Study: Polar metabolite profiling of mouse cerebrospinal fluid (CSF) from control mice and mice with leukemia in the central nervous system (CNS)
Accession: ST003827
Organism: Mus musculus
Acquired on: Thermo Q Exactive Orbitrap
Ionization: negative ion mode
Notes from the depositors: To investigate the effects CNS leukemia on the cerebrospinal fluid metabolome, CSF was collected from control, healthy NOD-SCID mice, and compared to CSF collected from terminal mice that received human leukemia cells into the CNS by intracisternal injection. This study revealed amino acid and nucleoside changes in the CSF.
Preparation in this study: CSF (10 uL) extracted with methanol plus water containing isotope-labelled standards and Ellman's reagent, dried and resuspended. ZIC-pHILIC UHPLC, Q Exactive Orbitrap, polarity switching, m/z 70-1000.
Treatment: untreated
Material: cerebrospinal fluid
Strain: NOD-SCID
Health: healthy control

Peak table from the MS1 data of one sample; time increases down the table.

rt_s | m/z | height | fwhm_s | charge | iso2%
481 | 105.023 | 2.0e6 | 17 | - | -
481 | 263.058 | 2.0e6 | 15 | 1 | -
481 | 292.074 | 1.3e6 | 12 | - | -
481 | 324.066 | 1.3e6 | 28 | - | -
481 | 276.053 | 1.3e6 | 13 | - | -
481 | 328.036 | 1.2e6 | 16 | - | -
481 | 626.999 | 1.2e6 | 15 | - | -
481 | 170.010 | 1.2e6 | 25 | - | -
481 | 270.008 | 1.1e6 | 14 | - | -
481 | 405.085 | 1.0e6 | 10 | - | -
481 | 492.082 | 1.0e6 | 14 | 1 | -
481 | 232.051 | 1.0e6 | 30 | - | -
481 | 377.073 | 9.2e5 | 14 | - | -
481 | 232.064 | 8.9e5 | 14 | - | -
481 | 105.025 | 8.8e5 | 19 | - | -
481 | 261.043 | 7.0e5 | 29 | - | -
481 | 391.070 | 6.9e5 | 17 | - | -
481 | 283.013 | 5.8e5 | 8 | - | -
481 | 112.040 | 5.7e5 | 43 | - | -
481 | 199.991 | 5.6e5 | 22 | - | -
481 | 290.999 | 5.3e5 | 16 | - | -
481 | 423.096 | 4.4e5 | 11 | - | -
481 | 406.045 | 4.3e5 | 22 | - | -
481 | 523.075 | 3.9e5 | 6 | - | -
481 | 378.074 | 3.9e5 | 17 | - | -
481 | 480.104 | 3.9e5 | 10 | - | -
482 | 437.075 | 3.7e6 | 16 | 1 | -
482 | 349.059 | 1.1e6 | 22 | - | -
482 | 379.070 | 9.9e5 | 22 | - | -
482 | 435.096 | 4.9e5 | 14 | - | -
482 | 317.033 | 4.1e5 | 12 | - | -
482 | 305.051 | 2.6e6 | 28 | - | -
482 | 247.027 | 2.1e6 | 11 | - | -
482 | 306.036 | 1.8e6 | 24 | - | -
482 | 189.052 | 1.7e6 | 44 | - | -
482 | 359.044 | 1.6e6 | 7 | - | -
482 | 258.034 | 1.5e6 | 13 | - | -
482 | 323.079 | 1.1e6 | 8 | - | -
482 | 301.057 | 9.7e5 | 24 | - | -
482 | 333.064 | 8.5e5 | 30 | - | -
